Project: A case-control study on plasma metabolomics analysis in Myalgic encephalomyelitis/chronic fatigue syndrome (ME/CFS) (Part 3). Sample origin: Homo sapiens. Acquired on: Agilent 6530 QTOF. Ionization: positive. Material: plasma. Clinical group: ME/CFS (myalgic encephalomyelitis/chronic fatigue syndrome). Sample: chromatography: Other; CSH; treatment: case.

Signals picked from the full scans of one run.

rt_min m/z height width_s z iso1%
5.20 890.534 3.6e3 5 - -
5.20 1098.849 3.1e3 8 - -
5.20 634.501 2.9e3 5 - -
5.20 242.226 2.8e3 10 - -
5.20 150.026 2.4e3 7 - -
5.20 445.367 6.7e3 6 1 37
5.20 200.075 4.3e3 14 - -
5.20 242.122 4.1e3 15 - -
5.20 634.506 2.9e3 6 - -
5.21 922.485 2.5e3 6 - -
5.22 769.583 6.4e3 5 - -
5.22 1550.148 5.0e3 5 1 90
5.22 1288.396 3.7e3 9 - -
5.22 692.555 3.6e3 5 - -
5.22 824.628 3.4e3 6 - -
5.22 254.245 2.6e3 9 - -
5.22 831.573 2.6e3 4 - -
5.22 199.174 2.5e3 12 - -
5.22 751.555 2.1e3 6 - -
5.23 228.105 4.2e3 27 - -
5.23 480.397 3.3e3 13 - -
5.23 789.563 3.0e3 6 - -
5.24 788.573 7.5e3 3 - -
5.24 843.637 6.9e3 9 1 56
5.24 352.247 3.9e3 15 - -
5.24 302.143 3.5e3 7 - -
5.24 824.614 2.9e3 5 - -
5.24 866.526 2.8e3 3 - -
5.25 911.450 4.6e3 11 1 55
5.25 890.542 3.8e3 10 1 57
5.25 924.473 2.3e3 6 - -
5.25 239.143 2.6e3 4 - -
5.26 493.404 4.5e3 8 - -
5.26 242.224 3.3e3 10 - -
5.26 828.620 2.5e3 8 - -
5.26 162.117 2.4e3 8 - -
5.26 560.948 2.2e3 9 - -
5.26 1289.392 2.1e3 7 - -
5.27 909.450 5.8e3 11 1 68
5.27 350.254 4.1e3 8 - -
5.27 166.101 3.4e3 9 - -
5.27 912.451 2.3e3 11 - -
5.30 774.576 7.9e3 4 - -
5.30 300.145 7.1e3 68 - -
5.30 718.579 4.8e3 7 1 66
5.30 822.587 3.0e3 4 - -
5.30 610.578 2.6e3 5 - -
5.30 453.228 6.4e3 18 - -
5.30 252.226 2.2e3 6 - -
5.31 548.920 2.6e3 2 - -
5.31 250.987 2.2e3 6 - -
5.31 217.111 2.1e3 8 - -
5.32 267.254 4.6e3 16 - -
5.32 822.598 3.5e3 5 - -
5.33 166.097 3.4e3 5 - -
5.33 778.582 2.7e3 4 - -
5.33 465.375 2.2e3 6 - -
5.34 718.574 5.9e3 7 - -
5.34 893.453 3.1e3 5 - -
5.34 464.385 3.1e3 4 - -
5.35 790.572 4.1e3 8 1 62
5.35 165.116 2.9e3 5 - -
5.35 269.251 2.8e3 3 - -
5.35 874.552 2.5e3 8 - -
5.35 897.458 2.3e3 6 - -
5.35 188.055 8.5e3 21 - -
5.35 848.538 3.4e3 5 - -
5.36 426.200 4.2e3 21 - -
5.36 338.092 4.0e3 16 - -
5.36 566.943 3.1e3 48 - -
5.37 605.552 3.8e3 4 - -
5.37 302.146 2.5e3 2 - -
5.37 138.906 2.2e3 18 - -
5.38 764.565 4.0e3 12 1 68
5.38 556.525 2.5e3 6 - -
5.38 919.471 2.2e3 5 1 73
5.39 493.410 4.6e3 11 - -
5.39 775.581 3.3e3 6 - -
5.39 166.102 3.2e3 5 - -
5.39 254.241 2.9e3 19 - -
5.39 606.549 2.5e3 4 - -
5.39 300.287 7.0e3 125 - -
5.39 816.588 5.8e3 5 1 52
5.39 267.257 5.0e3 4 - -
5.39 153.133 3.2e3 3 - -
5.39 239.148 2.4e3 4 - -
5.39 826.636 2.2e3 6 - -
5.39 144.983 2.2e3 14 - -
5.40 230.140 4.5e3 37 - -
5.40 165.113 3.7e3 30 - -
5.40 302.142 2.9e3 3 - -
5.40 858.467 2.3e3 6 - -
5.40 748.032 2.3e3 4 - -
5.40 508.581 2.1e3 4 - -
5.40 830.644 2.1e3 3 - -
5.41 205.189 5.5e3 35 - -
5.41 275.275 4.3e3 19 - -
5.41 550.416 2.6e3 3 - -
5.41 455.407 2.3e3 7 - -
5.42 892.653 5.0e3 5 1 62
5.42 520.433 3.7e3 7 - -
5.42 559.951 3.5e3 13 - -
5.42 1192.803 3.2e3 4 - -
5.42 1589.194 2.3e3 2 - -
5.43 1262.879 3.8e3 5 1 86
5.43 200.074 3.4e3 9 - -
5.43 1628.193 3.4e3 4 1 120
5.43 592.950 3.1e3 8 - -
5.43 1668.179 3.0e3 3 1 136
5.43 1566.204 2.6e3 3 - -
5.43 1248.842 2.4e3 3 - -
5.43 1644.183 2.2e3 2 1 122
5.44 857.576 5.7e3 5 - -
5.44 562.949 5.2e3 97 - -
5.44 1235.839 4.8e3 6 1 109
5.44 464.378 3.8e3 9 - -
5.44 1578.176 3.0e3 3 1 95
5.44 440.220 2.9e3 5 - -
5.44 800.612 2.9e3 8 - -
5.44 1567.166 2.4e3 6 - -
5.44 1475.073 2.2e3 4 - -
5.44 138.127 3.7e3 7 - -
5.44 520.445 3.2e3 4 - -
5.44 1607.151 3.1e3 5 - -
5.44 136.071 2.9e3 5 - -
5.44 861.652 2.8e3 3 - -
5.44 959.466 2.8e3 6 1 80
5.44 518.883 2.2e3 8 - -
5.45 754.601 9.2e3 4 1 43
5.45 1250.874 3.9e3 4 1 82
5.45 1565.191 2.5e3 5 - -
5.45 214.091 2.4e3 4 - -
5.45 1523.106 2.3e3 2 - -
5.46 1585.136 6.2e3 3 1 134
5.46 1568.137 6.1e3 2 1 88
5.46 667.606 5.3e3 9 - -
5.46 352.249 4.6e3 26 - -
5.46 806.589 4.3e3 4 1 61
5.46 435.320 4.2e3 50 - -
5.46 267.251 4.2e3 4 - -
5.46 1608.125 4.1e3 3 1 55
5.46 1546.082 3.8e3 3 1 135
5.47 1524.072 8.8e3 4 1 88
5.47 236.167 6.5e3 27 - -
5.47 799.603 6.1e3 5 - -
5.47 413.266 4.9e3 43 - -
5.47 860.614 3.9e3 4 - -
5.47 1468.131 3.3e3 4 1 103
5.47 1501.093 2.9e3 3 - -
5.47 323.196 2.4e3 8 - -
5.48 380.279 9.3e3 31 1 31
5.48 576.532 7.2e3 4 1 47
5.48 1507.099 4.6e3 3 1 78
5.48 242.121 4.1e3 15 - -
5.48 809.598 4.0e3 6 - -
5.48 272.261 3.9e3 7 - -
5.48 562.515 3.6e3 5 1 53
5.48 548.496 2.9e3 4 - -
5.48 823.603 2.5e3 6 - -
5.48 219.203 2.4e3 3 - -
5.48 855.476 2.3e3 4 - -
5.48 368.266 2.2e3 6 - -
5.48 1478.141 2.2e3 3 - -
5.49 258.099 4.6e3 30 - -
5.49 519.446 4.2e3 3 - -
5.49 911.430 2.6e3 7 - -
5.49 793.603 5.7e3 5 - -
5.49 853.472 4.6e3 6 - -
5.49 480.395 3.4e3 27 - -
5.49 246.241 2.5e3 12 - -
5.49 862.635 2.5e3 4 - -
5.49 776.557 2.4e3 8 - -
5.50 300.290 6.3e3 4 - -
5.50 822.606 4.9e3 5 - -
5.50 1506.152 3.2e3 4 - -
5.50 239.146 3.2e3 4 - -
5.50 338.092 3.0e3 3 - -
5.50 1621.028 2.6e3 2 - -
5.50 162.116 2.3e3 3 - -
5.50 1022.544 2.3e3 3 - -
5.51 1533.117 8.4e3 3 1 88
5.51 1595.172 5.5e3 8 - -
5.51 885.452 5.1e3 4 1 57
5.51 350.256 4.3e3 12 - -
5.51 701.531 3.1e3 5 - -
5.51 1491.171 2.2e3 2 1 109
5.52 785.603 6.5e3 7 - -
5.52 1074.847 4.2e3 7 1 101
5.52 544.922 2.8e3 8 - -
5.52 1510.110 2.5e3 7 - -
5.53 1530.179 8.6e3 4 1 84
5.53 1517.187 4.8e3 5 1 118
5.53 200.073 4.6e3 16 - -
5.53 1559.163 2.6e3 6 1 70
5.53 865.267 2.5e3 2 1 74
5.53 930.607 2.3e3 3 - -
5.54 700.528 6.1e3 5 - -
5.54 1528.160 5.8e3 4 1 82
5.54 898.485 4.6e3 7 - -
5.54 779.599 3.9e3 7 - -
